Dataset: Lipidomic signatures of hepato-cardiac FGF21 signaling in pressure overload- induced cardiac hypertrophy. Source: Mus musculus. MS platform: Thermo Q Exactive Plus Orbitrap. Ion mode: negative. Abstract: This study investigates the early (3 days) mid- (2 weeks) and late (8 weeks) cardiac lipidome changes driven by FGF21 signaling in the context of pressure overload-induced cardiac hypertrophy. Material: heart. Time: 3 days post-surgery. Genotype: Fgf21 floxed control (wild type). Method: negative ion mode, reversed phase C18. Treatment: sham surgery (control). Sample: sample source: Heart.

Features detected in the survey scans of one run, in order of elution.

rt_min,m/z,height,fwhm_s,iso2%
6.25,199.850,1.4e5,11,-
6.25,332.827,1.3e5,15,-
6.25,287.904,1.0e5,11,-
6.25,513.019,6.3e4,21,-
6.26,229.861,7.2e4,9,-
6.26,417.017,7.1e4,19,-
6.26,193.086,6.9e4,15,-
6.27,215.845,2.1e5,12,-
6.27,537.329,1.8e5,5,-
6.27,333.019,1.0e5,36,-
6.27,507.028,7.0e4,31,-
6.27,260.999,6.4e4,3,-
6.28,301.956,1.3e5,9,-
6.28,359.846,8.6e4,9,-
6.28,222.884,7.5e4,5,-
6.28,274.996,6.6e4,31,-
6.29,202.856,1.8e5,6,-
6.29,256.906,9.8e4,8,-
6.29,244.917,6.7e4,14,-
6.29,635.054,6.5e4,23,-
6.31,259.901,2.1e5,5,-
6.31,314.861,1.2e5,14,-
6.31,157.900,1.1e5,5,-
6.31,298.866,8.2e4,13,-
6.31,213.910,7.0e4,10,-
6.33,325.185,2.5e5,6,-
6.33,820.551,2.5e5,9,-
6.33,340.860,1.8e5,7,-
6.33,866.593,1.7e5,8,-
6.33,343.853,1.6e5,8,-
6.33,473.283,1.5e5,10,-
6.33,161.912,1.4e5,5,-
6.33,927.425,1.2e5,5,-
6.33,479.034,7.4e4,34,-
6.33,317.006,7.3e4,11,-
6.33,509.044,7.0e4,10,-
6.33,399.010,7.0e4,16,-
6.33,215.013,6.3e4,27,-
6.35,820.514,3.1e5,5,-
6.35,936.457,2.7e5,5,-
6.35,311.169,2.1e5,6,-
6.35,834.531,1.9e5,7,-
6.35,766.540,1.8e5,6,-
6.35,886.434,1.8e5,5,-
6.35,887.437,1.7e5,6,-
6.35,339.200,1.4e5,6,-
6.35,297.163,1.3e5,7,-
6.35,787.539,1.3e5,6,-
6.35,780.519,1.1e5,4,-
6.35,183.933,9.7e4,6,-
6.35,173.044,8.3e4,6,-
6.35,393.020,8.3e4,6,-
6.35,297.153,7.7e4,10,-
6.35,577.032,7.7e4,23,-
6.35,537.018,7.7e4,35,-
6.35,563.034,7.3e4,10,-
6.35,481.013,6.9e4,8,-
6.35,609.019,6.8e4,12,-
6.38,902.594,2.4e5,7,-
6.38,206.972,2.2e5,10,-
6.38,180.972,2.1e5,8,-
6.38,760.493,1.9e5,5,-
6.38,797.535,1.8e5,6,-
6.38,531.238,1.6e5,6,-
6.38,305.023,1.3e5,78,-
6.38,561.037,1.0e5,37,-
6.38,301.012,9.4e4,15,-
6.38,527.052,8.0e4,9,-
6.38,180.991,7.7e4,21,-
6.38,221.004,7.2e4,22,-
6.39,867.551,2.2e5,14,-
6.39,187.977,2.1e5,10,-
6.39,918.547,2.0e5,20,-
6.39,176.997,1.2e5,15,-
6.39,289.012,1.1e5,84,-
6.39,861.542,6.8e4,5,-
6.41,687.545,2.2e5,7,-
6.41,178.977,1.9e5,10,-
6.41,337.030,1.2e5,10,-
6.41,212.997,1.2e5,10,-
6.41,365.025,1.2e5,36,-
6.41,377.025,6.8e4,15,-
6.42,792.546,2.8e5,12,-
6.43,162.892,2.1e5,10,-
6.43,202.939,1.1e5,8,-
6.45,204.939,1.6e5,15,-
6.45,161.893,1.1e5,13,-
6.46,998.491,2.2e5,20,-
6.46,173.925,1.8e5,7,-
6.47,712.493,2.7e5,7,-
6.47,849.749,2.0e5,7,-
6.48,156.893,1.6e5,18,-
6.48,159.893,1.3e5,26,-
6.49,904.512,3.1e5,8,-
6.49,834.568,2.1e5,13,-
6.50,160.891,2.2e5,9,-
6.50,201.940,1.3e5,13,-
6.50,183.006,7.2e4,6,-
6.51,808.551,1.6e5,7,-
6.51,774.525,1.5e5,8,-
6.51,229.009,1.3e5,22,-
6.51,838.434,1.2e5,4,-
6.51,369.000,9.6e4,22,-
6.51,159.977,9.4e4,4,-
6.52,483.009,9.3e4,21,-
6.53,918.445,1.7e5,11,-
6.53,787.512,1.3e5,7,-
6.53,293.176,9.3e4,27,-
6.53,158.892,7.7e4,7,-
6.54,593.043,1.2e5,3,-
6.54,497.025,1.0e5,21,-
6.54,919.551,8.1e4,8,-
6.54,549.038,7.3e4,21,-
6.54,230.988,7.3e4,4,-
6.55,197.002,1.5e5,18,-
6.55,509.024,1.2e5,7,-
6.55,222.999,1.1e5,21,-
6.55,583.040,9.7e4,18,-
6.55,198.941,8.0e4,19,-
6.55,607.042,7.9e4,4,-
6.55,164.996,7.2e4,24,-
6.55,385.012,6.8e4,19,-
6.56,1000.492,2.7e5,13,-
6.56,798.530,1.7e5,6,106
6.56,182.986,9.9e4,19,-
6.56,579.028,9.6e4,7,-
6.56,214.993,9.4e4,19,-
6.56,281.006,9.1e4,17,-
6.56,202.939,8.8e4,10,-
6.56,345.019,8.1e4,5,-
6.56,735.048,7.1e4,13,-
6.57,205.009,8.6e4,23,-
6.57,966.543,8.2e4,8,-
6.57,320.998,7.3e4,19,-
6.59,233.154,1.1e5,29,-
6.59,305.023,1.0e5,21,-
6.59,159.065,6.2e4,10,-
6.60,822.567,1.9e5,9,-
6.60,732.498,1.8e5,10,-
6.60,716.504,1.4e5,6,-
6.60,1001.494,1.1e5,9,-
6.60,216.992,1.1e5,16,-
6.60,565.049,1.0e5,16,-
6.60,284.997,9.0e4,21,-
6.60,401.042,8.4e4,5,-
6.60,369.036,7.4e4,19,-
6.60,363.009,7.1e4,12,-
6.60,655.041,6.6e4,14,-
6.60,525.019,6.3e4,4,-
6.61,301.012,1.1e5,12,-
6.61,451.039,1.1e5,15,-
6.61,212.997,1.1e5,2,-
6.61,267.006,8.1e4,22,-
6.61,231.087,7.9e4,6,-
6.61,336.993,7.9e4,23,-
6.61,219.004,6.7e4,13,-
6.61,535.040,6.7e4,10,-
6.61,319.039,6.4e4,12,-
6.61,230.987,6.3e4,15,-
6.62,187.977,1.2e5,16,-
6.62,247.000,1.2e5,23,-
6.62,332.999,9.4e4,22,-
6.62,245.004,8.5e4,8,-
6.62,358.996,8.5e4,24,-
6.62,477.038,7.9e4,6,-
6.62,335.014,7.2e4,17,-
6.62,171.006,7.1e4,21,-
6.62,359.014,6.8e4,11,-
6.63,815.565,2.6e5,11,-
6.63,433.012,1.1e5,25,-
6.63,559.041,7.9e4,21,-
6.63,471.009,6.5e4,4,-
6.64,389.006,9.3e4,6,-
6.64,823.570,9.2e4,6,-
6.64,353.025,7.6e4,23,-
6.64,173.002,7.2e4,18,-
6.64,597.055,6.3e4,12,-
6.65,816.554,1.7e5,8,-
6.65,351.009,1.4e5,18,-
6.65,291.007,1.3e5,22,-
6.65,212.997,1.0e5,4,-
6.65,300.992,8.4e4,24,-
6.65,399.027,6.8e4,19,-
6.66,778.539,1.2e5,10,-
6.66,337.030,1.1e5,17,-
6.66,387.027,1.0e5,31,-
6.66,419.033,1.0e5,18,-
6.66,383.016,9.5e4,27,-
6.66,561.037,9.4e4,23,-
6.66,413.006,7.6e4,18,-
6.66,545.043,7.3e4,23,-
6.66,577.031,7.0e4,10,-
6.66,395.015,7.0e4,23,-
6.66,303.007,7.0e4,14,-
6.66,473.005,6.6e4,19,-
6.66,529.068,6.4e4,4,-
6.67,226.994,1.2e5,25,-
6.67,529.031,9.8e4,23,-
6.67,401.006,9.7e4,14,-
6.67,339.009,9.0e4,24,-
